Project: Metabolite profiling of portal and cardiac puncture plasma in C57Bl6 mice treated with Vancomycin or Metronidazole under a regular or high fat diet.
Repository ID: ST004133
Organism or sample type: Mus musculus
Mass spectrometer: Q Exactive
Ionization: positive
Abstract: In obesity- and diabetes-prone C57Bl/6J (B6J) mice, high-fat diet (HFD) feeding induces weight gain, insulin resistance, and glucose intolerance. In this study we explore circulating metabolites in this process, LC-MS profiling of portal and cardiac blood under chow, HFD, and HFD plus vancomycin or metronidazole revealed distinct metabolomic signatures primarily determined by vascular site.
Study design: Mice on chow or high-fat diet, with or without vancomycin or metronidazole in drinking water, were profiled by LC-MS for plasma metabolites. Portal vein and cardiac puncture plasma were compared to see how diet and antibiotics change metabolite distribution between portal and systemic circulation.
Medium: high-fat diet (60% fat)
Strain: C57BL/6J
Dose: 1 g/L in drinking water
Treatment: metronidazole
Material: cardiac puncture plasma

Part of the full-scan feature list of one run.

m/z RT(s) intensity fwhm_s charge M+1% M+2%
338.047 259 1.8e6 33 - - -
711.063 259 1.6e6 49 1 14 -
336.050 259 9.4e5 33 - - -
717.055 259 8.9e5 49 - - -
138.054 259 8.8e5 8 - - -
186.075 259 6.9e5 10 1 10 -
179.040 259 5.8e5 31 - - -
283.048 259 4.3e5 31 - - -
393.048 259 4.0e5 34 - - -
395.045 259 2.3e5 33 - - -
554.053 259 1.8e5 25 - - -
285.045 259 5.8e5 47 - - -
389.053 259 2.0e5 32 - - -
340.045 260 1.4e6 33 - - -
286.074 260 9.9e5 8 - - -
391.051 260 4.2e5 49 - - -
177.042 261 6.4e5 29 - - -
287.042 261 4.0e5 31 - - -
169.035 261 4.6e5 9 - - -
552.057 262 2.0e5 27 - - -
118.086 263 3.8e5 6 - - -
153.040 263 2.9e6 10 1 5 -
285.081 263 1.7e6 9 - - -
127.111 263 2.5e5 13 1 12 -
181.037 263 1.9e5 29 - - -
286.084 264 1.7e5 9 - - -
302.069 265 5.0e5 11 - - -
253.163 265 4.7e5 7 - - -
113.034 265 3.3e5 7 - - -
523.114 265 1.8e5 3 1 30 -
93.036 265 7.8e5 1 - - -
270.189 265 2.0e5 7 - - -
130.060 266 1.5e6 7 1 5 -
328.230 266 3.3e5 7 - - -
93.036 267 2.0e6 2 - - -
274.120 268 3.8e5 6 1 14 -
474.203 268 4.9e5 4 1 28 -
121.071 269 1.6e6 5 1 2 -
102.066 269 1.4e6 5 1 4 -
214.154 269 2.5e5 4 1 14 -
83.060 269 4.0e5 9 - - -
93.036 270 2.1e6 3 1 3 -
280.091 270 2.5e5 5 - - -
74.096 270 2.0e6 17 - - -
102.066 270 1.1e6 2 - - -
83.060 270 4.3e5 1 - - -
102.127 270 4.3e5 8 - - -
302.068 271 7.4e5 11 - - -
83.060 272 4.9e5 1 - - -
550.626 272 2.3e5 3 1 43 -
301.072 272 1.7e5 11 - - -
188.091 273 2.5e5 11 - - -
146.979 274 2.3e5 25 - - -
102.127 274 4.8e5 4 - - -
140.106 274 4.8e5 29 - - -
83.060 275 7.0e5 5 - - -
74.096 275 2.1e6 5 - - -
180.064 275 1.7e6 5 - - -
158.044 275 5.2e5 7 - - -
172.059 275 4.7e5 9 1 10 -
162.054 275 2.7e5 6 - - -
214.025 275 2.1e5 6 - - -
220.018 277 8.8e5 8 - - -
130.049 277 1.6e6 11 - - -
176.054 277 1.3e6 7 - - -
134.044 277 5.9e5 6 - - -
233.040 277 2.3e5 8 - - -
148.060 277 2.3e5 9 - - -
190.070 277 2.1e6 9 1 7 -
83.060 277 7.1e5 1 1 6 -
222.015 278 3.2e5 8 - - -
360.360 278 1.7e5 6 1 27 -
140.106 278 5.4e5 4 - - -
228.106 278 1.8e5 8 - - -
102.127 278 5.8e5 4 - - -
137.045 278 2.9e5 6 - - -
210.096 278 2.2e5 9 - - -
118.049 278 5.7e5 5 - - -
76.039 278 4.2e5 5 - - -
706.146 278 2.7e5 4 - - -
332.328 279 9.2e5 8 1 26 -
251.045 279 1.8e5 3 - - -
158.026 279 1.1e6 11 - - -
304.297 279 1.6e6 7 1 22 3
262.072 279 3.0e5 23 - - -
122.096 279 2.5e5 11 - - -
246.058 279 1.8e5 12 - - -
180.086 280 8.5e5 10 - - -
102.127 280 7.5e5 5 1 7 -
83.060 280 7.0e5 3 - - -
285.088 280 4.9e5 9 1 14 -
127.038 280 4.9e5 13 1 9 -
186.221 280 4.5e5 7 1 13 -
276.072 280 3.4e5 7 - - -
228.267 280 2.3e5 5 - - -
85.028 280 6.8e5 9 - - -
262.178 280 6.5e5 12 1 17 -
162.075 280 5.1e5 9 - - -
259.073 280 3.2e5 8 - - -
203.051 280 2.1e5 10 - - -
74.096 280 2.6e6 4 1 6 -
80.020 280 9.3e5 1 - - -
145.049 280 5.9e5 12 - - -
261.088 280 4.1e5 27 - - -
261.129 280 3.7e5 5 1 10 -
97.028 281 3.5e5 9 - - -
198.042 282 4.1e5 2 - - -
533.322 282 3.1e5 2 - - -
184.026 282 2.7e5 1 - - -
208.026 282 2.7e5 2 - - -
480.274 282 5.6e5 2 - - -
339.286 282 4.5e5 3 - - -
282.277 282 3.8e5 1 - - -
498.284 282 2.7e5 1 - - -
337.270 282 5.0e5 2 - - -
154.016 282 4.9e5 2 - - -
168.031 282 3.1e6 2 - - -
226.036 283 1.2e6 3 - - -
144.981 283 5.7e5 26 - - -
276.072 283 5.9e5 1 - - -
150.054 284 3.8e5 2 - - -
533.301 284 2.9e5 2 - - -
161.026 284 9.7e5 2 - - -
157.039 285 1.6e6 2 - - -
259.073 285 4.1e5 6 - - -
218.047 285 9.1e5 3 - - -
240.150 285 4.7e5 3 - - -
139.053 286 8.3e5 7 - - -
159.959 286 3.1e5 3 - - -
160.020 286 7.7e5 6 - - -
226.127 286 3.7e5 2 - - -
284.204 286 8.6e5 5 - - -
233.061 286 5.3e5 5 - - -
239.147 287 2.8e6 11 - - -
81.014 287 1.3e6 4 - - -
168.064 287 1.2e6 2 - - -
391.099 287 9.7e5 3 - - -
171.148 287 3.5e5 2 - - -
640.084 287 5.3e5 3 - - -
256.173 288 1.5e6 5 - - -
160.017 288 1.0e6 5 - - -
74.096 288 2.1e6 5 - - -
101.003 288 1.8e6 7 - - -
157.025 289 8.6e5 5 - - -
157.027 289 2.4e6 8 - - -
83.016 289 9.7e5 2 - - -
640.067 289 4.8e5 3 - - -
158.041 290 4.8e5 2 - - -
159.038 291 1.3e6 1 - - -
160.077 291 3.8e5 13 - - -
159.958 291 3.4e5 2 - - -
175.001 292 9.9e5 4 - - -
160.019 292 8.3e5 3 - - -
295.064 293 2.6e6 5 - - -
215.058 293 8.4e5 3 - - -
151.061 293 6.8e5 3 - - -
83.016 293 3.3e5 1 - - -
366.099 294 7.5e5 2 - - -
640.080 295 5.8e5 2 - - -
160.024 295 5.2e5 4 - - -
163.059 295 1.3e6 6 - - -
410.047 295 3.2e5 4 - - -
81.025 296 3.0e6 3 - - -
616.170 296 4.1e5 7 - - -
85.028 297 1.3e6 9 - - -
427.105 297 9.9e5 3 - - -
533.321 297 8.3e5 3 - - -
292.071 297 8.2e5 3 - - -
290.073 297 5.0e5 2 - - -
307.041 297 4.0e5 1 - - -
205.055 297 3.9e5 7 - - -
136.038 297 1.9e5 1 - - -
127.038 297 1.2e6 6 - - -
160.020 297 3.5e5 2 - - -
79.030 297 1.0e6 5 - - -
97.028 297 6.2e5 5 - - -
559.145 297 5.5e5 3 - - -
204.085 297 3.6e5 2 - - -
516.295 297 3.5e5 2 - - -
145.049 298 2.2e6 8 - - -
275.991 298 3.4e5 2 - - -
162.075 298 1.1e6 2 - - -
271.090 298 2.6e6 7 1 18 -
244.077 298 1.4e6 7 - - -
181.089 298 5.6e5 3 - - -
79.031 298 4.4e5 3 - - -
144.065 298 3.4e5 5 - - -
537.165 299 1.0e6 1 1 14 -
79.013 299 7.3e5 2 - - -
259.102 299 5.9e5 1 - - -
79.040 299 3.1e5 5 - - -
200.100 299 3.0e5 3 - - -
270.083 299 7.9e5 5 - - -
154.049 299 2.7e6 5 - - -
81.025 299 1.8e6 1 - - -
344.079 299 1.0e6 2 - - -
136.039 300 1.3e6 3 - - -
177.065 300 3.1e5 3 - - -
137.042 300 2.6e6 2 - - -
651.528 300 4.3e5 2 - - -
